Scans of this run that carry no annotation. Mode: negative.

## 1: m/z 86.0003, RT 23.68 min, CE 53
strong (>30%): 56.3541 58.9162 65.6948 78.4163 86.0001

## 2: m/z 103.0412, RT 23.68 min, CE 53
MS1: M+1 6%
strong (>30%): 51.7068 59.0139 59.7328 75.9361 91.5872

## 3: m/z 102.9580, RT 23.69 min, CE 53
strong (>30%): 57.0344 59.0137 73.0297

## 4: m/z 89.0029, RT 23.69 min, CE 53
strong (>30%): 71.0139 87.0094

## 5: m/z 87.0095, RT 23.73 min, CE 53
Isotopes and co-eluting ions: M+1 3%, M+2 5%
strong (>30%): 52.6661 64.0565 75.3615 85.1375 87.0096

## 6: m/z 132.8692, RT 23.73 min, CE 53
strong (>30%): 132.8694
medium (5-30%): 51.2719 59.8176 61.2402 65.2760 66.0197 71.4003 89.9542 106.3252

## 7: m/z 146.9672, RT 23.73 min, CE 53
strong (>30%): 61.9883
medium (5-30%): 87.9260 89.0251 102.9502
weak (<5%): 71.0491

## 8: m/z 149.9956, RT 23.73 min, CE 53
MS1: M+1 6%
strong (>30%): 68.1358 71.1532 78.5169 95.3189 98.8688 108.0958 130.6889

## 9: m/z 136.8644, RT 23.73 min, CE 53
strong (>30%): 93.0355 136.8643
medium (5-30%): 56.0412 112.0453 126.9395

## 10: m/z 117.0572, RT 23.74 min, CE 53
strong (>30%): 65.9662 71.0505 73.0297 99.9268 117.0570

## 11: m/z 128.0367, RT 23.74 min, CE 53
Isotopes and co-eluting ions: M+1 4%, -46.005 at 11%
strong (>30%): 98.1290 103.8917 114.8463 128.0369

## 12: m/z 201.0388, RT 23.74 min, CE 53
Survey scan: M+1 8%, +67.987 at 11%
strong (>30%): 89.0251
medium (5-30%): 70.0577 74.9684 106.9056 161.8499 178.0464 180.9086

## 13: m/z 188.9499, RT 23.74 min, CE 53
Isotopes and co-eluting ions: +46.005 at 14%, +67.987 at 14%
strong (>30%): 51.1681 58.3469 86.9605 118.5654 144.9607

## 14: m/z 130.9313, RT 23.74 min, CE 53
strong (>30%): 73.1075 80.9052 85.0660 91.9750

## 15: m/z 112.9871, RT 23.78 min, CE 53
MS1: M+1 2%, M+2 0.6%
strong (>30%): 68.9959
weak (<5%): 63.9222 65.0486 112.9871

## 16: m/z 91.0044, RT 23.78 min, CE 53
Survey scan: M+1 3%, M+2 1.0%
strong (>30%): 53.9143 68.2579 76.1026

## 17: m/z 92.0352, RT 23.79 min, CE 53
strong (>30%): 92.0353
weak (<5%): 54.0642

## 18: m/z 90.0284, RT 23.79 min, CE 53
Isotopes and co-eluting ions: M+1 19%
strong (>30%): 90.0285
medium (5-30%): 53.1213 57.0223 77.9237 83.5876 84.3419
weak (<5%): 50.4350 51.8460

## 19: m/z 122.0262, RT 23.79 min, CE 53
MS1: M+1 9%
strong (>30%): 61.9883 66.0349 94.0309 122.0261
medium (5-30%): 51.9568

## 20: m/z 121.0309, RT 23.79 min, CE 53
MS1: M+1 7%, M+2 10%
strong (>30%): 121.0309
medium (5-30%): 60.0708 85.5171 102.9479

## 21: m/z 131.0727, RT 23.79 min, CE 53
strong (>30%): 50.1991 50.3647 51.2870 58.8519 71.6591 85.0667 125.4700 131.0731

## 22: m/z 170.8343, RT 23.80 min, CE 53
strong (>30%): 57.9759 67.1642 67.1902 92.7827 99.4520 103.5767 104.7436 108.4868 156.6920 170.8335

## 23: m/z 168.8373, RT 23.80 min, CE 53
strong (>30%): 75.1718 76.5588 89.6622 97.6236 99.5947 120.6759 135.4373 156.6120

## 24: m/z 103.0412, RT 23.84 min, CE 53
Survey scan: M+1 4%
strong (>30%): 57.0344 59.0137 73.0297 103.0410

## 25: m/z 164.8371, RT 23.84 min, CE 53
strong (>30%): 52.9802 63.7642 65.6276 91.9753 97.5580 97.8245 108.2509 115.7503 164.8380

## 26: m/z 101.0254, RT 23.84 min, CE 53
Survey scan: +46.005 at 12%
strong (>30%): 53.5269 57.5032 61.8432 87.6147 98.6445

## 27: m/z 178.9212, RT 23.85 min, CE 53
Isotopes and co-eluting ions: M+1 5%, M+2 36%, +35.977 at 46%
strong (>30%): 52.3003 57.9755 62.2182 68.6307 70.6650 88.3994 90.5217 106.9066 112.8611

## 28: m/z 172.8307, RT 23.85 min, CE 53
strong (>30%): 50.5296 51.1721 51.2715 59.1046 86.7536 91.9756 104.0425 111.5011 153.2237 172.8314

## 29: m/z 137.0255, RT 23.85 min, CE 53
strong (>30%): 93.0355
medium (5-30%): 65.0397 84.9593 127.1462

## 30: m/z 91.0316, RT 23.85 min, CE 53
strong (>30%): 81.8015 91.0296

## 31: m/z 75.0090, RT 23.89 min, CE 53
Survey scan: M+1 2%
strong (>30%): 75.0090
medium (5-30%): 51.1099 59.9113 59.9964 68.2255

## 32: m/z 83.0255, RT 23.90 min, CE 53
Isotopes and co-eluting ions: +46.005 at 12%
strong (>30%): 83.0256
medium (5-30%): 51.5648 55.0082 63.6177

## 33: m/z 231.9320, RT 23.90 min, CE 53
strong (>30%): 50.2542 51.4058 52.0829 55.8781 67.7395 68.5366 76.7793 77.1087 100.2033 130.2022 160.2589 165.7036

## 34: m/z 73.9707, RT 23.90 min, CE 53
strong (>30%): 63.2336

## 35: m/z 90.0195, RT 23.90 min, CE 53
strong (>30%): 54.7633 70.1645

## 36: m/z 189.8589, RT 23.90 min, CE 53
strong (>30%): 61.7658 64.8584 68.8906 73.1596 91.9743 99.4614 130.2239 151.4536

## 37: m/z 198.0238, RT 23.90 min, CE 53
strong (>30%): 61.9880 66.9544 74.0964 198.0232

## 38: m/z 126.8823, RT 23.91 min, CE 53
strong (>30%): 82.9466 101.9897
medium (5-30%): 50.9540

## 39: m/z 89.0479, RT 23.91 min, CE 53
strong (>30%): 71.0140 87.0094

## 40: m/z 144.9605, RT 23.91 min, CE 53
strong (>30%): 73.8855 85.4323 98.0358

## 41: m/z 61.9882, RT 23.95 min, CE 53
strong (>30%): 61.9883

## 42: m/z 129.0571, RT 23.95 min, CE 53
strong (>30%): 84.9015 84.9437 109.8664 121.8797

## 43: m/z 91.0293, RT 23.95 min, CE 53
strong (>30%): 80.5919 91.0298
medium (5-30%): 51.3166

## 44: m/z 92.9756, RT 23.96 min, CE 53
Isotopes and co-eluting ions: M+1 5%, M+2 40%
strong (>30%): 55.6504 57.2783 58.5029

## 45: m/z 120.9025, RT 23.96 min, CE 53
strong (>30%): 91.9753 93.7386 111.5526

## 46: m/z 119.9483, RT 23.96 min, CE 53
strong (>30%): 61.9882
medium (5-30%): 52.8568 60.3042 62.8986 85.1183 85.1529

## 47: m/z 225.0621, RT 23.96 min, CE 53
strong (>30%): 64.1486 146.2593

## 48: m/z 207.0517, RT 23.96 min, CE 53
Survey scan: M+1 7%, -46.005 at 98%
strong (>30%): 50.0279 68.9511 85.9733 91.9754 144.0456

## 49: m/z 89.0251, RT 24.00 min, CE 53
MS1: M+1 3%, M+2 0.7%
strong (>30%): 89.0251
weak (<5%): 71.0139 87.0094

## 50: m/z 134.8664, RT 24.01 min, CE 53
strong (>30%): 134.8668
medium (5-30%): 53.5235 75.8854 89.0249 92.7750 127.5349

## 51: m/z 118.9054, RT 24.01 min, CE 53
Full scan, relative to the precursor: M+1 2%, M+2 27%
strong (>30%): 52.4024 56.7178 56.7400 60.5596 63.8090 74.5356 75.9355 83.3460 114.6396

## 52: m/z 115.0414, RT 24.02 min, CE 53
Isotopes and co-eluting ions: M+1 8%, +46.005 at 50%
strong (>30%): 53.6175 58.0651 64.2929 72.2315 78.0171 82.0694 98.3072

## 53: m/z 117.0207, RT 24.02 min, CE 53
strong (>30%): 59.0137 71.0505 71.0730 73.0296 95.0056 99.9267
medium (5-30%): 54.9350

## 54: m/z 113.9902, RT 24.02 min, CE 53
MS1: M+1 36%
strong (>30%): 88.1610 89.4868 99.9659

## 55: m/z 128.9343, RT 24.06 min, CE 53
strong (>30%): 54.4478 74.3241 75.4820 84.9438 109.6007
medium (5-30%): 51.5059

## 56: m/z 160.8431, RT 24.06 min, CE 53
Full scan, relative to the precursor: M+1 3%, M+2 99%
strong (>30%): 160.8437
medium (5-30%): 52.0562 52.4869 79.6895 83.1816 87.8139 134.8260 145.6022 147.5475

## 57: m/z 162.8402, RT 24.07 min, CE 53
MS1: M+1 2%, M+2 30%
strong (>30%): 113.2416 162.8405
medium (5-30%): 71.2854 86.5473 115.2039 157.4504

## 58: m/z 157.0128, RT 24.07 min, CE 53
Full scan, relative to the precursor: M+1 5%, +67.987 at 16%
strong (>30%): 89.0252
medium (5-30%): 57.2414 90.5652 114.1370

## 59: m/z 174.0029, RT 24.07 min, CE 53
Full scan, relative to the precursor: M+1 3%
strong (>30%): 61.9883
medium (5-30%): 50.8707 51.2103 53.3895 65.4594 69.8716 70.7538 86.8581 108.4250

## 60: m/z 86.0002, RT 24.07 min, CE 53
strong (>30%): 51.7579 58.8563 69.5147 71.6332 79.5996 81.6902 86.0002

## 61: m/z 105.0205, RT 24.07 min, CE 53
strong (>30%): 50.5664 52.6605 59.0137 73.3221 73.3305

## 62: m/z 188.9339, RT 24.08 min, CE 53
strong (>30%): 67.2776 73.3036 84.5755 87.0098 88.3613 89.1273 105.3736 118.7255 124.3904 131.5359 158.5726

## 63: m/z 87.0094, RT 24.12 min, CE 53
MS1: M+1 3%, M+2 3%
strong (>30%): 87.0093
medium (5-30%): 54.4276 57.0926 65.2635 79.2114

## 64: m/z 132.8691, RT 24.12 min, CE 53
strong (>30%): 132.8693
medium (5-30%): 50.5177 59.5458 91.9744 108.3476 120.1348

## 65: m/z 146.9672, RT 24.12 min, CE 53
strong (>30%): 61.9884
medium (5-30%): 87.9260 89.0253 102.9498 110.0807
weak (<5%): 57.9906

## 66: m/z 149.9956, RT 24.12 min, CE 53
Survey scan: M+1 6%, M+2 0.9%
strong (>30%): 50.0200 72.0327 85.8580 149.9956

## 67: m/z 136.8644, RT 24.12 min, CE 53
strong (>30%): 93.0354 136.8640
medium (5-30%): 91.8813

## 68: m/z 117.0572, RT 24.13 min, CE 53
strong (>30%): 73.0297 75.0529 99.9269

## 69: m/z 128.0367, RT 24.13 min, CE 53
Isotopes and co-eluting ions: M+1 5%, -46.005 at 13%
strong (>30%): 51.9243 99.0476 128.0366

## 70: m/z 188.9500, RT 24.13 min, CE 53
strong (>30%): 53.9911 54.9726 78.0380 127.0318

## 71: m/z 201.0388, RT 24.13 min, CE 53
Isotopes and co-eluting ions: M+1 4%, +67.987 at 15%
strong (>30%): 89.0251
medium (5-30%): 57.0137 64.9824 91.9732

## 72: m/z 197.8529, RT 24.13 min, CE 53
strong (>30%): 61.9882 63.9624
medium (5-30%): 57.9755 68.9958

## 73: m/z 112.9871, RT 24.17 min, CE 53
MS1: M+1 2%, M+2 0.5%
strong (>30%): 68.9958
weak (<5%): 53.7533 56.1272 61.4541 79.6566 98.7408

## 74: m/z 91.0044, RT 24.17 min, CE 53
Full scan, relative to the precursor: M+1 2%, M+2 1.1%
strong (>30%): 53.4789 56.6173 67.7366

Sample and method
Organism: Rattus norvegicus
Acquired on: Thermo Q Exactive Orbitrap
Time: 3 weeks treatment
Treatment: vehicle (saline)
Material: serum
Health: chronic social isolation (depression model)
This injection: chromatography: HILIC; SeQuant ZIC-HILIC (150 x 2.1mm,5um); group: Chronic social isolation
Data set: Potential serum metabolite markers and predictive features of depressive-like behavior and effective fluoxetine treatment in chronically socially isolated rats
